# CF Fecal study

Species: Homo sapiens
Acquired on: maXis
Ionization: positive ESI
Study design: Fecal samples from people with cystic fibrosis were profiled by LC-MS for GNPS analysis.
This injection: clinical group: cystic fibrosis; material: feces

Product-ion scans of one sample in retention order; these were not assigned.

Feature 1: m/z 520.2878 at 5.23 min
- 99.0439 61
- 102.0667 109
- 124.0790 92
- 133.0856 328
- 145.0491 999
- 146.0522 76
- 155.0972 46
- 177.1119 234
- 189.0753 69
- 199.1243 75
- 221.1379 200
- 230.1506 57
- 243.1508 102
- 252.1656 87
- 265.1642 85
- 274.1787 83
- 277.1289 47
- 295.6894 89
- 317.7031 63
- 353.2165 59
- 450.2753 85
- 450.7766 93
- 458.7883 256
- 459.2887 230
- 459.7910 98
- 499.7895 176
- 500.2922 338
- 500.7907 84
- 508.7952 221
- 509.2974 301
- 509.7975 128
- 511.2764 47
- 517.3085 354
- 517.8102 567
- 518.3119 210
- 520.2877 106

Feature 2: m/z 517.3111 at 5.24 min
- 99.0437 95
- 102.0668 171
- 124.0798 127
- 133.0856 557
- 145.0498 999
- 146.0530 80
- 146.0923 46
- 155.0974 55
- 177.1111 226
- 189.0752 54
- 199.1230 75
- 221.1383 138
- 233.1006 59
- 243.1521 103
- 252.1662 44
- 265.1642 110
- 274.1791 66
- 277.1281 56
- 295.6903 104
- 301.6702 49
- 317.7018 83
- 323.6835 42
- 353.2156 43
- 450.2748 123
- 450.7761 62
- 458.7886 339
- 459.2892 200
- 459.7896 81
- 491.2725 44
- 499.7917 322
- 500.2918 186
- 500.7952 62
- 508.7958 431
- 509.2982 244
- 509.7980 78
- 517.3103 801

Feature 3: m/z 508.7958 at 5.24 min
- 99.0445 81
- 102.0662 157
- 124.0796 125
- 133.0852 574
- 145.0489 999
- 146.0508 157
- 146.0928 86
- 155.0956 223
- 175.0939 95
- 177.1119 471
- 199.1237 201
- 221.1374 436
- 233.1001 80
- 243.1488 426
- 252.1653 129
- 265.1623 172
- 271.1461 84
- 277.1293 118
- 295.6879 282
- 301.6711 77
- 309.1900 122
- 310.1855 68
- 321.1529 115
- 353.2184 87
- 381.2109 60
- 397.2439 113
- 409.2071 95
- 450.2715 286
- 450.7741 146
- 458.7848 323
- 459.2911 136
- 459.7886 125
- 491.2730 59
- 499.7894 189
- 500.2942 104
- 502.8120 225

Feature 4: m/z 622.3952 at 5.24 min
- 102.0671 92
- 111.0723 23
- 117.0904 23
- 124.0798 93
- 131.0693 24
- 133.0858 518
- 134.0884 27
- 146.0923 60
- 155.0982 64
- 175.0958 22
- 177.1115 207
- 199.1237 23
- 221.1367 78
- 243.1517 25
- 265.1642 36
- 295.6898 36
- 317.7024 31
- 604.3645 67
- 604.8681 32
- 605.3658 21
- 612.8801 999
- 613.3817 541
- 613.8814 210
- 614.3810 72
- 614.8829 23
- 615.3542 31
- 622.3957 488

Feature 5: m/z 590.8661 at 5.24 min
- 102.0678 160
- 111.0710 108
- 117.0897 101
- 124.0796 87
- 133.0848 565
- 134.0898 94
- 155.1010 94
- 177.1105 623
- 199.1248 109
- 221.1362 565
- 222.1372 62
- 230.1491 88
- 243.1502 183
- 252.1671 92
- 265.1664 177
- 274.1806 110
- 295.6923 156
- 296.1873 77
- 309.1893 93
- 317.7012 116
- 340.2278 101
- 353.2139 100
- 383.7458 63
- 397.2415 74
- 419.2480 61
- 458.7834 69
- 557.2904 90
- 557.8004 67
- 568.8496 79
- 569.3569 75
- 570.8857 84
- 582.3491 226
- 582.8546 155
- 583.3502 104
- 589.3103 67
- 590.8648 999

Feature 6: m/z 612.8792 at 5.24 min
- 102.0672 86
- 124.0794 104
- 133.0859 752
- 134.0874 121
- 146.0934 108
- 155.0976 67
- 175.0944 116
- 177.1113 449
- 178.1156 122
- 199.1227 93
- 221.1365 268
- 243.1511 280
- 252.1608 74
- 265.1638 177
- 274.1794 90
- 287.1762 65
- 295.6908 90
- 296.1879 122
- 309.1901 76
- 317.7042 85
- 318.2038 60
- 339.7139 72
- 340.2155 65
- 353.2137 137
- 371.2480 58
- 383.7418 90
- 397.2425 89
- 427.7709 71
- 569.3526 64
- 590.8622 88
- 601.3307 69
- 604.3651 239
- 604.8657 140
- 605.3666 86
- 610.8367 93
- 612.8807 999

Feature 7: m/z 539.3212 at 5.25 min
- 99.0435 53
- 102.0667 81
- 124.0800 67
- 133.0857 261
- 145.0496 661
- 146.0524 56
- 146.0930 33
- 155.0969 31
- 177.1115 134
- 189.0751 40
- 199.1242 32
- 221.1368 75
- 233.1019 34
- 243.1496 75
- 252.1649 34
- 265.1629 56
- 277.1267 45
- 295.6898 87
- 301.6710 30
- 317.7020 70
- 345.7004 32
- 389.7233 30
- 433.7503 35
- 472.2873 78
- 472.7885 31
- 480.8004 280
- 481.3032 121
- 481.8016 37
- 513.2903 29
- 521.8030 246
- 522.3046 137
- 522.8046 52
- 530.8081 327
- 531.3105 174
- 531.8107 76
- 539.3235 999

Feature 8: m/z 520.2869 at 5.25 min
- 99.0441 98
- 102.0667 123
- 124.0795 138
- 133.0862 310
- 134.0893 69
- 145.0491 999
- 146.0537 114
- 155.0984 83
- 177.1114 287
- 199.1246 131
- 221.1370 281
- 232.1283 67
- 243.1495 136
- 252.1639 99
- 265.1625 107
- 274.1789 121
- 295.6897 122
- 296.1893 105
- 317.7042 74
- 397.2400 82
- 450.2735 174
- 450.7782 106
- 458.7874 218
- 459.2888 254
- 459.7896 93
- 461.2663 91
- 499.7892 220
- 500.2933 243
- 500.7935 92
- 508.7959 188
- 509.2978 369
- 509.7984 158
- 517.3099 325
- 517.8105 597
- 518.3120 198
- 520.2859 109

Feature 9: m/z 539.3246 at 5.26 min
- 99.0438 62
- 102.0669 126
- 124.0801 114
- 133.0861 389
- 134.0891 33
- 145.0498 858
- 146.0525 71
- 146.0927 57
- 155.0980 40
- 177.1116 193
- 189.0750 37
- 199.1244 35
- 221.1378 93
- 233.1009 56
- 243.1506 63
- 252.1668 36
- 265.1628 55
- 274.1788 33
- 277.1277 44
- 295.6898 95
- 301.6712 51
- 317.7026 43
- 339.7153 33
- 367.7097 31
- 472.2876 68
- 472.7879 32
- 480.8012 260
- 481.3015 153
- 481.8030 38
- 521.8041 342
- 522.3041 172
- 522.8074 55
- 530.8088 403
- 531.3095 210
- 531.8105 76
- 539.3229 999

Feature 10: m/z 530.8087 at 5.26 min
- 101.0212 76
- 102.0662 133
- 124.0781 140
- 133.0850 556
- 145.0488 999
- 155.0969 121
- 177.1111 559
- 189.0771 90
- 199.1241 195
- 208.1407 77
- 212.1322 72
- 221.1364 389
- 230.1541 88
- 233.1002 86
- 243.1503 440
- 249.1330 103
- 252.1628 113
- 265.1631 255
- 274.1784 130
- 277.1255 131
- 295.6865 171
- 302.1697 93
- 317.7020 83
- 353.2145 142
- 389.7254 85
- 397.2388 103
- 453.2294 84
- 455.7645 73
- 472.2896 215
- 472.7894 149
- 477.7820 71
- 480.7992 271
- 481.3012 187
- 521.8028 193
- 524.8213 176
- 530.8086 92

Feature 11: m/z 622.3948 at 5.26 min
- 102.0665 120
- 124.0798 116
- 131.0698 20
- 133.0854 479
- 134.0887 27
- 146.0915 44
- 155.0977 89
- 175.0959 40
- 177.1114 241
- 178.1157 26
- 199.1229 35
- 221.1383 90
- 243.1498 37
- 265.1628 43
- 274.1797 39
- 295.6900 33
- 309.1893 27
- 317.7020 35
- 590.8622 22
- 604.3638 78
- 604.8672 40
- 605.3672 29
- 612.8796 999
- 613.3799 549
- 613.8801 256
- 614.3820 75
- 615.3586 49
- 622.3961 511

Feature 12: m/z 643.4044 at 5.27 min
- 102.0664 33
- 117.0909 8
- 124.0794 42
- 131.0705 14
- 133.0854 192
- 134.0880 16
- 146.0939 24
- 155.0974 43
- 168.1052 10
- 175.0964 8
- 177.1116 93
- 178.1154 8
- 199.1238 7
- 221.1369 38
- 265.1628 11
- 295.6883 9
- 309.1882 8
- 317.7028 9
- 626.3792 21
- 626.8760 7
- 634.8920 358
- 635.3941 194
- 635.8953 71
- 636.3925 18
- 636.8951 11
- 637.3721 10
- 643.4064 999

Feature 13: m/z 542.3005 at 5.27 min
- 99.0433 82
- 102.0668 114
- 124.0789 165
- 133.0857 427
- 145.0492 999
- 146.0525 100
- 155.0981 59
- 177.1109 275
- 189.0753 61
- 199.1235 61
- 221.1369 159
- 230.1522 60
- 233.1001 71
- 243.1504 76
- 252.1650 63
- 265.1625 83
- 274.1783 82
- 277.1270 71
- 295.6892 83
- 296.1898 64
- 317.7038 70
- 339.7153 55
- 472.2888 98
- 480.7990 218
- 481.3003 222
- 481.8023 98
- 521.8024 229
- 522.3035 247
- 522.8037 103
- 530.8071 231
- 531.3096 281
- 531.8118 135
- 539.3216 639
- 539.8232 790
- 540.3234 359
- 542.2977 128

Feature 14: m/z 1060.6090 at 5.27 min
- 115.0713 65
- 133.0860 247
- 134.0894 56
- 145.0482 642
- 159.1000 75
- 175.0941 56
- 177.1117 116
- 189.0762 116
- 233.1004 212
- 277.1291 105
- 321.1533 48
- 1043.5610 49
- 1043.6381 63
- 1060.6073 999

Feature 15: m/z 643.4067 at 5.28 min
- 102.0669 51
- 113.0583 12
- 117.0905 13
- 124.0795 68
- 131.0704 14
- 133.0861 289
- 134.0888 18
- 144.0750 8
- 146.0927 36
- 155.0979 50
- 168.1066 12
- 175.0940 15
- 177.1116 104
- 178.1157 15
- 219.1208 8
- 221.1378 28
- 243.1467 7
- 265.1644 11
- 295.6893 11
- 309.1887 9
- 333.0606 32
- 353.2119 11
- 471.7980 8
- 626.3779 23
- 626.8841 14
- 634.8919 356
- 635.3936 194
- 635.8939 72
- 636.3969 27
- 636.8931 14
- 637.3679 14
- 643.4072 999

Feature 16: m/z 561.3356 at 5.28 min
- 99.0441 26
- 102.0668 69
- 124.0800 70
- 133.0859 232
- 134.0889 18
- 145.0494 573
- 146.0522 42
- 146.0924 32
- 155.0973 35
- 177.1111 111
- 189.0742 41
- 199.1236 23
- 221.1376 54
- 233.0997 32
- 243.1493 31
- 252.1651 19
- 265.1623 30
- 274.1780 18
- 277.1281 29
- 295.6893 47
- 296.1878 24
- 301.6704 29
- 317.7022 37
- 323.6855 23
- 367.7097 22
- 494.3011 39
- 502.8122 155
- 503.3133 78
- 503.8140 34
- 543.8170 193
- 544.3171 109
- 544.8179 36
- 552.8212 220
- 553.3229 135
- 553.8243 45
- 561.3367 999

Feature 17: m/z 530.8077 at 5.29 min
- 99.0430 151
- 102.0660 203
- 124.0788 248
- 133.0854 484
- 134.0900 80
- 145.0491 999
- 146.0525 82
- 146.0947 99
- 155.0985 108
- 177.1105 349
- 189.0737 87
- 199.1244 167
- 208.1376 129
- 212.1314 78
- 221.1366 470
- 233.1000 98
- 243.1501 367
- 252.1651 96
- 265.1649 190
- 271.1510 103
- 277.1252 146
- 295.6909 150
- 302.1723 76
- 309.1904 126
- 321.1489 143
- 367.7071 82
- 472.2889 172
- 473.2859 79
- 480.7991 328
- 481.3056 90
- 521.8051 198
- 522.2997 117
- 522.8085 88
- 524.8214 178
- 525.3301 135
- 530.8065 113

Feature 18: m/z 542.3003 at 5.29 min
- 99.0437 69
- 102.0663 136
- 124.0803 131
- 133.0850 548
- 145.0490 999
- 146.0520 134
- 155.0979 96
- 177.1115 382
- 178.1133 67
- 199.1246 123
- 221.1372 289
- 230.1518 73
- 243.1508 141
- 252.1642 66
- 265.1623 153
- 274.1770 68
- 295.6880 101
- 323.6815 62
- 389.7247 72
- 472.2852 90
- 472.7885 94
- 480.7994 314
- 481.3021 231
- 481.7997 116
- 521.8060 255
- 522.3034 284
- 522.8052 99
- 530.8076 300
- 531.3101 355
- 531.8100 206
- 532.3084 77
- 533.2817 65
- 539.3205 776
- 539.8230 839
- 540.3229 345
- 542.2997 123

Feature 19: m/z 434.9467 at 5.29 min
- 102.0664 115
- 124.0789 175
- 133.0846 729
- 134.0882 78
- 144.0753 104
- 146.0925 83
- 155.0976 312
- 166.0867 83
- 168.1051 64
- 175.0985 66
- 177.1118 999
- 178.1135 91
- 188.1027 57
- 199.1232 385
- 210.1158 92
- 221.1369 626
- 222.1396 64
- 232.1269 57
- 243.1498 354
- 252.1649 52
- 265.1619 208
- 287.1753 81
- 295.6893 68
- 300.1889 77
- 309.1894 145
- 314.8632 46
- 317.7019 48
- 353.2165 95
- 397.2406 60
- 417.9184 85
- 423.9287 112
- 429.9306 46

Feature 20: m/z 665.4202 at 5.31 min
- 102.0672 53
- 111.0711 8
- 113.0595 7
- 117.0907 8
- 124.0796 58
- 131.0710 14
- 133.0858 236
- 134.0892 15
- 142.0888 7
- 146.0921 26
- 155.0983 45
- 164.1034 9
- 166.0884 8
- 168.1053 7
- 175.0957 15
- 177.1126 95
- 178.1147 12
- 199.1239 14
- 221.1393 31
- 265.1626 13
- 295.6899 8
- 309.1859 10
- 353.2161 9
- 559.8376 8
- 613.3841 7
- 634.9001 8
- 648.3975 11
- 648.8974 8
- 656.9057 214
- 657.4081 150
- 657.9056 56
- 658.4094 26
- 659.3802 10
- 659.8919 8
- 663.4103 8
- 665.4210 999

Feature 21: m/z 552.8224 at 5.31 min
- 99.0440 72
- 102.0676 123
- 124.0795 128
- 133.0852 483
- 145.0491 999
- 146.0521 155
- 146.0918 92
- 155.0959 116
- 177.1111 458
- 189.0753 101
- 199.1243 161
- 221.1373 345
- 230.1500 117
- 243.1498 282
- 249.1317 68
- 252.1627 120
- 258.1468 67
- 265.1633 184
- 277.1258 104
- 287.1754 77
- 295.6884 138
- 301.6696 82
- 309.1862 86
- 317.7032 89
- 353.2150 69
- 455.7610 85
- 494.3013 98
- 494.8015 102
- 502.8127 441
- 503.3167 255
- 535.2964 74
- 543.8175 216
- 544.3156 133
- 544.8200 89
- 546.8381 235
- 552.8220 149

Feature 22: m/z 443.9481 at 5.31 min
- 102.0672 249
- 124.0799 163
- 133.0853 999
- 146.0955 112
- 155.0977 286
- 177.1118 569
- 178.1147 80
- 199.1247 496
- 219.1178 76
- 221.1388 448
- 230.1469 60
- 243.1498 291
- 245.1490 84
- 256.1544 98
- 265.1640 196
- 283.1761 56
- 287.1702 56
- 296.1820 49
- 300.1912 89
- 309.1903 82
- 317.7026 72
- 327.2001 56
- 353.2128 52
- 397.2400 167
- 415.2473 61
- 428.2663 72
- 438.2600 73

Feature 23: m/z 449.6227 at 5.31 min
- 102.0672 168
- 124.0795 152
- 131.0697 51
- 133.0852 756
- 144.0743 63
- 146.0919 97
- 155.0979 290
- 177.1115 999
- 199.1240 461
- 210.1144 52
- 221.1374 635
- 222.1404 47
- 232.1306 68
- 243.1506 393
- 256.1631 49
- 265.1643 255
- 270.8400 52
- 287.1752 73
- 295.6887 68
- 300.1904 58
- 309.1902 116
- 317.7033 47
- 353.2154 101
- 397.2405 77
- 415.2495 51
- 432.9291 48
- 438.2723 224
- 438.9369 70
- 443.9447 80

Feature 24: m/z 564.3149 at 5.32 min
- 99.0435 76
- 102.0670 115
- 124.0794 105
- 133.0860 432
- 134.0882 47
- 145.0496 948
- 146.0526 87
- 146.0925 71
- 155.0987 60
- 177.1120 241
- 189.0756 54
- 199.1244 64
- 221.1375 137
- 233.1014 64
- 243.1500 78
- 252.1647 49
- 265.1638 92
- 274.1777 70
- 277.1286 66
- 295.6895 69
- 317.7005 49
- 502.8129 198
- 503.3143 172
- 503.8160 96
- 543.8188 170
- 544.3182 190
- 544.8179 128
- 545.3228 50
- 552.8209 333
- 553.3251 231
- 553.8261 139
- 555.2989 50
- 561.3364 884
- 561.8385 999
- 562.3389 528
- 564.3129 104

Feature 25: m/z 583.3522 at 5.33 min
- 99.0441 39
- 101.0239 22
- 102.0673 113
- 124.0802 110
- 131.0705 20
- 133.0863 381
- 134.0883 33
- 145.0501 584
- 146.0529 46
- 146.0933 44
- 155.0989 47
- 177.1120 156
- 178.1147 21
- 189.0757 58
- 199.1244 21
- 221.1379 56
- 233.1015 52
- 243.1505 24
- 265.1642 28
- 277.1277 40
- 295.6909 36
- 317.7037 27
- 339.7159 17
- 455.7649 19
- 516.3153 26
- 524.8284 155
- 525.3295 79
- 525.8311 26
- 565.8314 193
- 566.3326 139
- 566.8347 42
- 574.8373 357
- 575.3382 198
- 575.8390 60
- 576.3425 18
- 583.3519 999

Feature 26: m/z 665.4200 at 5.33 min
- 102.0669 30
- 113.0566 13
- 117.0905 14
- 124.0796 48
- 131.0686 17
- 133.0853 258
- 134.0878 12
- 144.0766 15
- 146.0936 27
- 155.0997 59
- 168.1052 13
- 175.0968 14
- 177.1116 127
- 199.1234 15
- 221.1360 26
- 243.1509 19
- 265.1665 16
- 283.1804 12
- 295.6881 18
- 309.1859 11
- 317.7055 12
- 339.7159 9
- 353.2109 13
- 397.2418 9
- 406.2649 10
- 599.3008 10
- 634.9073 10
- 648.3922 18
- 656.9052 290
- 657.0022 12
- 657.4089 159
- 657.9061 62
- 658.4056 37
- 658.9141 15
- 659.4322 14
- 665.4217 999

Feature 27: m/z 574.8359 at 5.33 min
- 102.0673 99
- 124.0801 137
- 133.0860 362
- 145.0492 999
- 146.0517 68
- 146.0923 73
- 177.1124 320
- 189.0737 89
- 199.1253 142
- 221.1382 262
- 230.1543 51
- 233.1018 97
- 243.1514 195
- 252.1662 57
- 265.1653 135
- 274.1805 63
- 277.1287 101
- 287.1782 52
- 295.6890 154
- 301.6716 70
- 309.1905 65
- 317.7035 105
- 345.7008 78
- 367.7085 54
- 411.7336 69
- 455.7623 70
- 516.3174 90
- 516.8182 73
- 524.8268 253
- 525.3290 161
- 565.8293 194
- 566.3315 157
- 566.8298 89
- 568.8501 92
- 569.3517 51
- 574.8375 157

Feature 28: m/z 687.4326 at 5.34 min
- 102.0663 38
- 113.0599 9
- 117.0895 15
- 124.0791 55
- 131.0692 13
- 133.0862 276
- 134.0889 14
- 146.0941 28
- 155.0977 67
- 159.0993 10
- 166.0890 10
- 168.1072 12
- 175.0956 22
- 177.1118 114
- 178.1136 11
- 199.1283 9
- 204.0852 19
- 221.1375 51
- 243.1477 11
- 265.1654 10
- 295.6929 10
- 317.7168 9
- 327.1989 10
- 353.2168 12
- 379.1657 10
- 441.2835 10
- 485.2849 15
- 537.8320 9
- 612.8915 9
- 657.9268 9
- 670.4037 14
- 678.9167 332
- 679.4202 133
- 679.9225 46
- 680.4274 24
- 687.4330 999

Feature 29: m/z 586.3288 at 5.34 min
- 99.0433 38
- 101.0229 26
- 102.0670 84
- 124.0806 70
- 133.0859 263
- 134.0885 22
- 145.0497 641
- 146.0525 39
- 146.0928 38
- 155.0980 43
- 177.1121 132
- 189.0741 25
- 221.1373 73
- 230.1515 27
- 233.1024 57
- 243.1505 28
- 265.1642 30
- 277.1270 37
- 295.6909 51
- 301.6735 22
- 389.7266 26
- 516.3168 30
- 524.8267 157
- 525.3279 100
- 525.8298 50
- 565.8307 132
- 566.3322 123
- 566.8348 95
- 574.8350 205
- 575.3375 167
- 575.8395 102
- 576.3427 40
- 583.3505 999
- 583.8519 793
- 584.3525 520
- 586.3281 99

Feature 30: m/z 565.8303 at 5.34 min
- 99.0430 101
- 102.0672 87
- 124.0778 111
- 133.0862 272
- 144.0768 98
- 145.0488 798
- 146.0527 106
- 155.0985 89
- 166.0901 104
- 177.1117 391
- 188.1039 110
- 199.1251 155
- 210.1166 156
- 216.0972 111
- 219.1212 90
- 221.1368 361
- 232.1281 82
- 233.1012 90
- 243.1504 242
- 254.1438 157
- 265.1613 183
- 298.1682 101
- 504.3138 100
- 505.2900 156
- 505.7948 81
- 545.3315 97
- 546.2939 154
- 554.3297 98
- 555.3019 108
- 555.8032 90
- 556.7957 80
- 562.3348 180
- 562.8359 185
- 563.3417 114
- 563.8138 999
- 564.3131 391
